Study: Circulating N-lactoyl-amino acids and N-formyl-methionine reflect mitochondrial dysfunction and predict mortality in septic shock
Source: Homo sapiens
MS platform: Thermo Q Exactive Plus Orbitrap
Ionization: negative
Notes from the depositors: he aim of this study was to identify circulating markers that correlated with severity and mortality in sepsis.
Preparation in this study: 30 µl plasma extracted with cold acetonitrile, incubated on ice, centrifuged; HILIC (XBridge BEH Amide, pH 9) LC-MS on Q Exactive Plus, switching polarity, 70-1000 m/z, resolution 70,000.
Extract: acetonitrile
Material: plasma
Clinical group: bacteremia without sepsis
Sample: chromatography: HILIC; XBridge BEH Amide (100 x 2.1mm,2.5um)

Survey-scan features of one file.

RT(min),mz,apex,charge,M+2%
3.36,249.024,1.5e5,-,-
3.36,189.058,1.5e5,-,-
3.36,445.208,1.4e5,-,-
3.36,198.023,1.4e5,-,-
3.36,343.995,1.4e5,-,-
3.36,158.939,1.3e5,-,-
3.36,608.352,1.3e5,-,-
3.36,463.234,1.3e5,-,-
3.36,222.968,1.0e5,-,-
3.36,284.775,1.0e5,-,-
3.36,355.140,1.0e5,-,-
3.36,327.109,9.7e4,-,-
3.36,495.297,9.2e4,-,-
3.36,130.957,9.0e4,-,-
3.36,301.052,8.9e4,-,-
3.36,136.017,7.9e4,-,-
3.37,323.054,9.0e5,1,31
3.37,346.093,7.0e5,1,29
3.37,310.116,5.8e5,-,-
3.37,220.971,3.0e5,-,-
3.37,194.015,2.5e5,-,-
3.37,93.035,2.3e5,-,-
3.37,181.033,1.6e5,-,-
3.37,166.984,1.0e5,-,-
3.39,199.805,1.2e6,-,-
3.39,208.935,4.8e5,-,-
3.39,164.836,4.6e5,-,-
3.39,210.932,1.8e5,-,-
3.39,282.052,1.8e5,-,-
3.39,243.046,1.0e5,-,-
3.39,162.042,1.0e5,-,-
3.39,109.029,9.0e4,-,-
3.39,70.265,6.4e4,-,-
3.39,155.046,6.4e4,-,-
3.41,341.065,4.4e5,-,-
3.41,211.049,2.5e5,-,-
3.41,330.919,1.9e5,-,-
3.41,343.061,1.7e5,-,-
3.41,254.939,7.0e4,-,-
3.43,185.022,8.8e5,-,-
3.43,276.055,2.4e5,-,-
3.43,187.020,2.3e5,-,-
3.43,385.029,1.2e5,-,-
3.43,350.077,6.8e4,-,-
3.45,114.031,7.2e5,-,-
3.45,197.032,6.6e5,-,-
3.45,193.013,4.8e5,-,-
3.45,97.005,4.2e5,-,-
3.45,137.036,2.6e5,-,-
3.45,337.168,2.2e5,2,-
3.45,252.942,1.9e5,-,-
3.45,253.019,1.8e5,-,-
3.45,195.011,1.8e5,-,-
3.45,158.034,1.1e5,-,-
3.45,248.024,1.1e5,-,-
3.45,172.958,8.4e4,-,-
3.45,332.916,8.1e4,-,-
3.45,473.087,7.6e4,-,-
3.45,281.209,7.2e4,-,-
3.47,152.043,5.2e5,-,-
3.47,240.065,1.9e5,-,-
3.47,312.909,7.6e4,-,-
3.47,211.002,7.4e4,-,-
3.47,293.055,6.4e4,-,-
3.49,198.955,4.0e5,-,-
3.49,258.921,1.8e5,-,-
3.49,197.958,8.7e4,-,-
3.49,291.136,8.1e4,-,-
3.49,222.114,6.6e4,-,-
3.49,217.062,6.2e4,-,-
3.51,108.022,1.8e5,-,-
3.51,199.954,6.3e4,-,-
3.53,106.043,3.1e5,-,-
3.53,411.108,3.0e5,1,38
3.53,619.289,2.3e5,-,-
3.53,201.027,8.8e4,-,-
3.53,599.321,7.2e4,-,-
3.55,597.305,2.2e5,-,-
3.55,581.241,1.7e5,-,-
3.55,332.077,1.0e5,-,-
3.55,239.060,7.0e4,-,-
3.57,309.102,2.0e5,-,-
3.57,595.289,1.6e5,-,-
3.57,300.113,9.8e4,-,-
3.59,287.091,1.9e5,-,-
3.59,278.055,1.2e5,-,-
3.59,229.049,9.9e4,-,-
3.59,216.030,9.3e4,-,-
3.59,502.116,8.9e4,-,-
3.59,289.087,6.6e4,-,-
3.61,180.053,1.2e6,-,-
3.61,611.380,5.9e5,1,9
3.61,279.126,5.0e5,-,-
3.61,252.045,4.9e5,1,-
3.61,156.012,2.3e5,-,-
3.61,195.114,1.3e5,-,-
3.61,535.219,1.2e5,-,-
3.61,271.060,1.1e5,-,-
3.61,136.070,1.0e5,-,-
3.61,278.129,1.0e5,-,-
3.61,335.171,7.8e4,-,-
3.61,220.033,7.7e4,-,-
3.63,262.621,6.5e5,-,-
3.63,325.093,5.8e5,1,-
3.63,526.248,1.9e5,1,-
3.63,156.067,1.5e5,-,-
3.63,389.109,1.5e5,-,-
3.63,304.660,7.5e4,-,-
3.65,350.088,1.0e6,1,-
3.65,72.943,5.9e5,-,-
3.65,126.031,4.6e5,-,-
3.65,264.626,3.0e5,2,-
3.65,139.985,2.6e5,-,-
3.65,335.102,2.5e5,-,-
3.65,282.081,2.0e5,-,-
3.65,470.157,1.4e5,-,-
3.65,242.044,1.1e5,-,-
3.65,550.246,1.0e5,-,-
3.65,337.099,8.2e4,-,-
3.65,282.992,6.7e4,-,-
3.67,252.088,9.5e5,-,-
3.67,295.130,9.1e5,1,-
3.67,167.035,5.5e5,1,79
3.67,462.177,3.9e5,1,-
3.67,140.976,3.9e5,-,-
3.67,335.135,2.9e5,-,-
3.67,138.056,2.2e5,-,-
3.67,89.970,2.1e5,-,-
3.67,363.166,1.3e5,-,-
3.67,375.130,1.1e5,-,-
3.67,308.123,1.0e5,-,-
3.67,165.019,9.3e4,-,-
3.67,197.973,9.0e4,-,-
3.69,264.102,7.2e5,-,-
3.69,293.115,6.0e5,-,-
3.69,70.946,5.9e5,-,-
3.69,112.999,5.6e5,-,-
3.69,326.088,4.9e5,-,-
3.69,127.051,4.6e5,-,-
3.69,142.973,3.7e5,-,-
3.69,660.343,3.4e5,-,-
3.69,87.973,3.2e5,-,-
3.69,124.040,2.0e5,-,-
3.69,245.094,1.9e5,-,-
3.69,287.078,1.8e5,-,-
3.69,195.976,1.7e5,-,-
3.69,193.979,1.5e5,-,-
3.69,303.012,1.2e5,-,-
3.69,431.193,1.0e5,-,-
3.69,134.013,9.6e4,-,-
3.69,126.056,9.4e4,-,-
3.69,365.181,7.2e4,-,-
3.69,253.218,6.4e4,-,-
3.71,258.992,1.1e6,-,-
3.71,533.203,9.2e5,1,-
3.71,128.035,7.2e5,-,-
3.71,336.160,7.0e5,2,-
3.71,116.035,6.6e5,-,-
3.71,302.115,4.4e5,-,-
3.71,447.094,3.5e5,-,-
3.71,164.072,3.4e5,-,-
3.71,159.066,3.1e5,-,-
3.71,297.062,2.7e5,-,-
3.71,119.045,2.6e5,-,-
3.71,207.078,2.0e5,-,-
3.71,288.779,1.4e5,-,-
3.71,74.940,1.4e5,-,-
3.71,216.088,1.3e5,-,-
3.71,179.035,1.2e5,-,-
3.71,123.949,1.2e5,-,-
3.71,335.151,1.1e5,-,-
3.71,495.260,1.0e5,-,-
3.71,353.091,9.9e4,-,-
3.71,303.653,9.3e4,-,-
3.71,138.020,9.1e4,-,-
3.71,120.049,7.8e4,-,-
3.73,117.019,1.0e6,-,-
3.73,307.048,9.3e5,2,-
3.73,158.082,9.0e5,-,-
3.73,196.048,8.0e5,-,-
3.73,112.986,7.7e5,-,-
3.73,142.051,6.3e5,1,-
3.73,88.004,5.5e5,-,-
3.73,145.051,5.0e5,-,-
3.73,289.141,4.9e5,-,-
3.73,105.019,4.6e5,-,-
3.73,481.245,4.5e5,-,-
3.73,615.103,4.4e5,-,-
3.73,276.055,4.3e5,-,-
3.73,534.119,4.0e5,1,-
3.73,130.051,4.0e5,-,-
3.73,77.016,4.0e5,-,-
3.73,173.082,3.9e5,-,-
3.73,248.096,3.8e5,-,-
3.73,283.083,3.7e5,-,-
3.73,286.115,3.6e5,-,-
3.73,187.098,3.3e5,-,-
3.73,411.203,3.2e5,-,-
3.73,281.249,3.0e5,-,-
3.73,201.113,3.0e5,-,-
3.73,431.229,2.7e5,-,-
3.73,278.113,2.5e5,-,-
3.73,317.115,2.4e5,-,-
3.73,581.298,2.4e5,-,-
3.73,261.008,2.3e5,-,-
3.73,127.015,2.0e5,-,-
3.73,108.030,2.0e5,-,-
3.73,174.077,2.0e5,-,-
3.73,138.002,2.0e5,-,-
3.73,112.015,1.8e5,-,-
3.73,243.124,1.6e5,-,-
3.73,123.049,1.5e5,-,-
3.73,88.041,1.4e5,-,-
3.75,221.111,1.2e6,-,-
3.75,145.014,1.2e6,-,-
3.75,177.023,1.1e6,-,-
3.75,255.233,1.0e6,-,-
3.75,144.030,9.9e5,-,-
3.75,445.078,9.6e5,1,-
3.75,246.103,8.9e5,-,-
3.75,217.096,8.6e5,-,-
3.75,125.991,8.2e5,-,-
3.75,259.130,7.9e5,-,-
3.75,106.981,7.8e5,-,-
3.75,253.083,7.7e5,-,-
3.75,183.139,7.0e5,-,-
3.75,129.056,6.8e5,-,-
3.75,180.034,6.5e5,-,-
3.75,144.067,6.5e5,-,-
3.75,208.062,6.3e5,-,-
3.75,105.053,6.2e5,-,-
3.75,161.082,6.1e5,-,-
3.75,229.120,5.6e5,-,-
3.75,486.083,5.6e5,-,-
3.75,263.022,5.5e5,-,-
3.75,249.122,5.1e5,-,-
3.75,273.008,5.0e5,-,-
3.75,152.002,4.9e5,-,-
3.75,188.093,4.7e5,-,-
3.75,260.097,4.5e5,-,-
3.75,143.035,4.3e5,-,-
3.75,359.135,3.7e5,-,-
3.75,173.046,3.4e5,-,-
3.75,198.044,3.2e5,-,-
3.75,172.062,3.1e5,-,-
3.75,275.095,2.8e5,-,-
3.75,112.040,2.8e5,-,-
3.75,224.057,2.7e5,-,-
3.75,271.626,2.7e5,-,-
3.75,202.072,2.7e5,-,-
3.75,255.160,2.6e5,-,-
3.75,99.046,2.4e5,-,-
3.75,279.233,2.4e5,-,-
3.75,242.997,2.4e5,-,-
3.75,199.061,2.2e5,-,-
3.75,201.041,2.2e5,-,-
3.75,111.009,2.0e5,-,-
3.75,421.126,2.0e5,-,-
3.75,141.056,2.0e5,-,-
3.75,185.082,1.6e5,-,-
3.75,189.004,1.6e5,-,-
3.75,452.072,1.5e5,-,-
3.75,229.072,1.4e5,-,-
3.75,481.055,1.4e5,-,-
3.75,122.976,1.3e5,-,-
3.75,223.027,1.3e5,-,-
3.75,114.056,1.2e5,-,-
3.75,313.093,1.1e5,-,-
3.75,349.151,1.1e5,-,-
3.75,331.104,9.4e4,-,-
3.77,158.046,7.7e5,-,-
3.77,187.061,7.3e5,-,-
3.77,173.040,6.9e5,-,-
3.77,221.030,5.8e5,-,-
3.77,450.075,4.8e5,-,-
3.77,182.950,4.5e5,-,-
3.77,629.119,3.8e5,-,-
3.77,321.156,3.4e5,-,-
3.77,128.047,2.8e5,-,-
3.77,509.239,2.2e5,-,-
3.77,344.157,1.9e5,-,-
3.77,157.051,1.6e5,-,-
3.77,408.134,1.4e5,-,-
3.77,122.025,1.4e5,-,-
3.77,341.124,1.4e5,-,-
3.77,255.114,1.4e5,-,-
3.77,139.040,1.3e5,-,-
3.77,139.051,1.2e5,-,-
3.79,236.103,1.2e6,-,-
3.79,525.035,1.0e6,1,-
3.79,279.126,1.0e6,-,-
3.79,500.279,9.5e5,1,38
3.79,230.023,9.5e5,-,-
3.79,238.044,8.3e5,-,-
3.79,305.055,8.0e5,-,-
3.79,93.035,7.0e5,-,-
3.79,349.003,6.3e5,-,-
3.79,369.084,6.1e5,-,-
3.79,355.140,5.8e5,-,-
3.79,277.087,4.4e5,-,-
3.79,74.025,4.2e5,-,-
3.79,232.088,4.1e5,-,-
3.79,479.229,4.1e5,1,-
3.79,163.007,3.9e5,-,-
3.79,590.301,3.8e5,-,-
3.79,150.056,3.7e5,-,-
3.79,165.013,3.5e5,-,-
3.79,266.061,3.2e5,-,-
3.79,235.106,3.0e5,-,-
3.79,161.063,2.9e5,-,-
3.79,356.099,2.6e5,-,-
3.79,359.099,2.5e5,-,-
3.79,361.151,2.0e5,-,-
3.79,269.051,1.8e5,-,-
3.79,339.072,1.8e5,-,-
3.79,228.088,1.7e5,-,-
3.79,179.028,1.7e5,-,-
3.79,243.160,1.6e5,-,-
3.79,429.214,9.0e4,-,-
3.81,195.088,1.3e6,-,-
3.81,338.089,1.1e6,-,-
3.81,130.087,1.1e6,-,-
3.81,381.132,8.4e5,-,-
3.81,207.014,7.6e5,-,-
3.81,597.365,6.6e5,1,-
3.81,264.114,6.6e5,-,-
3.81,141.019,5.8e5,-,-
3.81,173.093,5.1e5,-,-
3.81,159.025,4.8e5,-,-
3.81,330.091,4.4e5,-,-
3.81,296.114,3.8e5,-,-
3.81,453.071,3.7e5,-,-
3.81,136.040,3.4e5,-,-
3.81,210.932,3.3e5,-,-
3.81,97.030,2.8e5,-,-
3.81,253.145,2.7e5,-,-
3.81,226.024,2.7e5,-,-
3.81,168.042,2.7e5,-,-
3.81,257.151,2.3e5,-,-
3.81,157.087,2.3e5,-,-
3.81,631.241,2.3e5,-,-
3.81,293.105,2.3e5,-,-
3.81,183.052,2.2e5,-,-
3.81,259.013,2.1e5,-,-
3.81,137.987,2.1e5,-,-
3.81,255.036,2.0e5,-,-
3.81,323.018,2.0e5,-,-
3.81,273.092,1.7e5,-,-
3.81,256.237,1.6e5,-,-
3.81,163.061,1.6e5,-,-
3.81,166.051,1.3e5,-,-
3.81,158.021,1.3e5,-,-
3.81,609.365,1.2e5,-,-
3.81,459.094,1.2e5,-,-
3.83,157.027,1.3e6,-,-
3.83,160.842,1.2e6,-,-
3.83,250.098,1.0e6,-,-
3.83,623.344,1.0e6,1,-
3.83,96.922,9.4e5,-,-
3.83,208.935,8.6e5,-,-
3.83,273.146,8.6e5,-,-
3.83,220.062,6.0e5,-,-
3.83,393.060,4.4e5,-,-
3.83,162.843,3.4e5,-,-
3.83,423.071,3.2e5,-,-
3.83,480.178,3.1e5,-,-
3.83,354.072,3.0e5,-,-
3.83,164.840,3.0e5,-,-
3.83,287.091,2.9e5,-,-
3.83,204.088,2.8e5,-,-
3.83,570.086,2.7e5,-,-
3.83,242.044,2.6e5,-,-
3.83,219.078,2.3e5,-,-
3.83,407.076,2.1e5,-,-
3.83,177.041,2.1e5,-,-
3.83,179.039,2.0e5,-,-
3.83,320.102,1.6e5,-,-
3.83,462.287,1.6e5,-,-
3.83,115.015,1.5e5,-,-
3.83,395.056,1.5e5,-,-
3.83,448.308,1.5e5,-,-
3.83,116.973,1.4e5,-,-
3.83,182.046,1.4e5,-,-
3.83,123.045,1.2e5,-,-
3.83,415.162,1.1e5,-,-
3.83,211.061,1.1e5,-,-
3.83,391.209,1.0e5,-,-
3.83,171.103,9.5e4,-,-
3.85,193.035,1.2e6,1,-
3.85,85.005,1.2e6,-,-
3.85,387.094,1.0e6,1,-
3.85,357.083,1.0e6,1,-
3.85,315.073,9.4e5,-,-
3.85,96.970,8.1e5,-,-
3.85,135.895,7.6e5,-,-
3.85,201.008,6.2e5,-,-
3.85,379.117,5.4e5,-,-
3.85,184.062,4.7e5,-,-
3.85,284.126,4.6e5,-,-
3.85,262.039,4.6e5,-,-
